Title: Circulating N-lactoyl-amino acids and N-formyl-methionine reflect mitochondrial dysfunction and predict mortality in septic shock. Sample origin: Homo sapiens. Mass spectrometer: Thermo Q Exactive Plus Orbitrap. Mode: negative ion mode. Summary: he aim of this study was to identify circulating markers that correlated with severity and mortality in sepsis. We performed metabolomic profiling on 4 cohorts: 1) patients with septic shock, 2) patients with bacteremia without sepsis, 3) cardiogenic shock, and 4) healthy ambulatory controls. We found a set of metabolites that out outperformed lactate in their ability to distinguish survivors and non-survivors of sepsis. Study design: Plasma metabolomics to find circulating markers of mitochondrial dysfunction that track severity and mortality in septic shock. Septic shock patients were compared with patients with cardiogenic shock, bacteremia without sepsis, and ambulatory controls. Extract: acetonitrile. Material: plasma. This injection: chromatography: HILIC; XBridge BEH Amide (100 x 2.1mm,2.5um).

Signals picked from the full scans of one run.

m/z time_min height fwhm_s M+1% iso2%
234.955 5.32 1.4e5 5 - -
192.023 5.32 1.3e5 7 - -
95.025 5.32 1.2e5 28 - -
106.041 5.32 6.5e4 15 - -
101.061 5.34 9.8e5 29 10 -
373.006 5.34 8.3e5 4 - -
299.125 5.34 8.1e5 5 - -
117.019 5.34 6.7e5 5 - -
328.104 5.34 6.5e5 5 - -
155.035 5.34 2.6e5 7 - -
251.077 5.34 2.2e5 11 - -
415.184 5.34 2.1e5 6 - -
345.104 5.34 1.7e5 5 - -
214.084 5.34 1.7e5 5 - -
153.030 5.34 1.3e5 5 - -
324.093 5.34 1.3e5 5 - -
92.026 5.34 9.9e4 13 - -
111.045 5.34 9.5e4 6 - -
156.001 5.34 6.9e4 8 - -
373.125 5.36 1.3e6 5 - -
321.113 5.36 1.2e6 5 - -
155.046 5.36 8.7e5 6 - -
88.041 5.36 4.2e5 6 - -
359.099 5.36 3.6e5 5 - -
160.062 5.36 2.9e5 7 - -
91.030 5.36 2.5e5 12 - -
264.998 5.36 2.0e5 8 - -
365.140 5.36 1.9e5 5 - -
195.051 5.36 1.9e5 4 - -
157.062 5.36 1.8e5 6 - -
204.977 5.36 9.8e4 5 - -
100.004 5.36 7.7e4 11 - -
136.040 5.36 5.2e4 7 - -
394.135 5.38 9.8e5 5 - -
236.861 5.38 1.6e5 7 - -
172.986 5.38 1.1e5 5 - -
247.023 5.40 4.5e5 5 - -
269.088 5.40 4.0e5 5 - -
77.016 5.40 1.2e5 13 - -
156.981 5.42 6.9e5 13 - -
343.074 5.42 6.8e5 6 - -
233.007 5.42 5.5e5 7 - -
181.072 5.42 5.1e5 6 - -
200.033 5.42 4.6e5 5 - -
277.033 5.42 4.0e5 8 - -
168.991 5.42 3.2e5 6 - -
217.012 5.42 2.0e5 7 - -
172.001 5.42 1.8e5 14 - -
283.053 5.42 1.6e5 5 - -
441.052 5.42 1.5e5 8 - -
254.891 5.42 5.2e4 6 - -
187.001 5.44 6.2e5 9 - -
435.031 5.44 3.6e5 7 - -
156.976 5.44 3.0e5 14 - -
190.011 5.44 2.9e5 9 - -
160.968 5.44 2.8e5 17 - -
259.022 5.44 9.5e4 6 - -
258.945 5.44 7.5e4 15 - -
129.968 5.44 7.3e4 6 - -
352.868 5.44 5.7e4 8 - -
284.978 5.44 5.1e4 7 - -
392.880 5.46 1.1e6 16 - -
686.811 5.46 1.0e6 10 18 46
588.834 5.46 9.4e5 9 13 39
336.971 5.46 7.3e5 8 - -
490.857 5.46 6.5e5 15 16 37
784.788 5.46 5.8e5 8 28 69
434.948 5.46 5.1e5 8 - -
648.854 5.46 4.3e5 8 - -
604.866 5.46 4.3e5 10 - -
882.765 5.46 2.4e5 9 35 67
144.973 5.46 2.2e5 15 - -
532.925 5.46 1.6e5 9 - -
134.944 5.46 1.4e5 13 - -
412.907 5.46 1.4e5 13 - -
171.006 5.46 1.3e5 15 - -
338.969 5.46 1.2e5 9 - -
592.831 5.46 1.1e5 7 - -
356.923 5.46 1.0e5 12 - -
201.017 5.46 9.9e4 7 - -
438.904 5.46 7.2e4 5 - -
296.919 5.46 6.6e4 5 - -
489.873 5.46 5.3e4 6 - -
212.957 5.48 1.2e6 16 - -
130.051 5.48 1.1e6 5 16 -
744.853 5.48 6.7e5 7 28 60
550.878 5.48 6.2e5 12 - -
356.940 5.48 5.7e5 8 - -
454.919 5.48 5.3e5 8 - -
238.994 5.48 4.7e5 9 - -
354.925 5.48 4.5e5 12 - -
433.907 5.48 4.5e5 8 - -
338.929 5.48 3.9e5 10 - -
296.901 5.48 3.9e5 17 - -
394.878 5.48 3.6e5 15 - -
116.978 5.48 3.0e5 19 - -
552.896 5.48 2.5e5 7 - -
143.970 5.48 2.4e5 9 - -
552.877 5.48 2.3e5 12 - -
436.906 5.48 2.1e5 9 - -
842.829 5.48 2.0e5 8 - -
293.919 5.48 1.8e5 12 - -
258.964 5.48 1.8e5 9 - -
844.829 5.48 1.6e5 6 - -
510.885 5.48 1.3e5 7 - -
143.978 5.48 1.3e5 15 - -
531.884 5.48 1.3e5 7 - -
650.875 5.48 1.2e5 8 - -
534.884 5.48 1.2e5 9 - -
435.905 5.48 1.2e5 9 - -
288.996 5.48 1.1e5 12 - -
340.927 5.48 1.0e5 9 - -
88.238 5.48 8.1e4 6 - -
630.903 5.48 7.8e4 5 - -
71.878 5.48 7.1e4 5 - -
736.795 5.48 7.0e4 5 - -
328.900 5.48 7.0e4 8 - -
188.999 5.48 6.7e4 10 - -
143.107 5.48 6.2e4 22 - -
335.930 5.50 1.1e6 10 9 19
452.902 5.50 8.8e5 12 11 33
205.989 5.50 7.0e5 6 - -
108.013 5.50 6.3e5 6 - -
97.977 5.50 5.9e5 14 - -
290.088 5.50 5.4e5 5 - -
132.947 5.50 4.3e5 13 - -
237.953 5.50 4.2e5 10 - -
256.947 5.50 3.9e5 15 - -
285.086 5.50 2.1e5 6 - -
606.864 5.50 2.0e5 10 - -
240.952 5.50 1.9e5 10 - -
122.960 5.50 1.6e5 13 - -
980.742 5.50 1.4e5 6 - -
644.800 5.50 1.2e5 5 - -
156.012 5.50 1.1e5 22 - -
982.735 5.50 7.3e4 5 - -
580.936 5.52 1.3e6 6 - -
678.913 5.52 5.1e5 6 - -
187.109 5.52 3.6e5 6 - -
157.003 5.52 3.6e5 13 - -
718.848 5.52 2.7e5 5 - -
650.851 5.52 2.2e5 10 - -
776.890 5.52 1.8e5 5 - -
680.912 5.52 1.6e5 5 - -
690.809 5.52 1.3e5 7 - -
114.982 5.52 8.2e4 7 - -
533.882 5.52 7.1e4 6 - -
840.754 5.52 5.8e4 7 - -
417.018 5.54 1.3e6 5 - -
283.995 5.54 1.2e6 5 - -
479.949 5.54 1.2e6 6 - -
342.971 5.54 9.9e5 5 - -
172.012 5.54 9.3e5 6 - -
173.054 5.54 9.3e5 6 - -
414.008 5.54 9.2e5 5 - -
440.948 5.54 7.5e5 5 - -
514.995 5.54 7.4e5 5 - -
319.041 5.54 6.8e5 5 - -
408.034 5.54 5.8e5 5 - -
577.926 5.54 5.2e5 6 - -
191.007 5.54 4.8e5 6 - -
511.985 5.54 4.6e5 5 - -
582.934 5.54 4.6e5 5 - -
277.134 5.54 4.5e5 9 - -
316.031 5.54 4.4e5 5 - -
147.017 5.54 4.3e5 5 - -
217.051 5.54 3.9e5 3 - -
481.946 5.54 3.9e5 5 - -
538.925 5.54 3.8e5 5 - -
268.104 5.54 3.8e5 9 - -
175.012 5.54 3.7e5 6 - -
169.002 5.54 3.7e5 6 - -
339.961 5.54 3.7e5 5 - -
170.033 5.54 3.5e5 6 - -
92.048 5.54 3.3e5 5 - -
612.972 5.54 3.2e5 5 - -
170.043 5.54 3.1e5 6 - -
326.940 5.54 3.0e5 5 - -
424.917 5.54 2.8e5 5 - -
217.042 5.54 2.8e5 3 - -
620.871 5.54 2.5e5 5 - -
442.946 5.54 2.5e5 5 - -
437.938 5.54 2.2e5 5 - -
344.969 5.54 2.2e5 6 - -
244.994 5.54 2.1e5 6 - -
484.938 5.54 2.0e5 5 - -
375.008 5.54 1.9e5 3 - -
285.993 5.54 1.9e5 5 - -
187.997 5.54 1.9e5 6 - -
274.124 5.54 1.6e5 8 - -
265.043 5.54 1.5e5 12 - -
288.984 5.54 1.5e5 6 - -
89.038 5.54 1.5e5 5 - -
119.046 5.54 1.4e5 9 - -
393.883 5.54 1.4e5 14 - -
710.950 5.54 1.4e5 5 - -
266.932 5.54 1.1e5 13 - -
323.930 5.54 1.1e5 7 - -
816.825 5.54 1.1e5 5 - -
391.897 5.54 9.7e4 14 - -
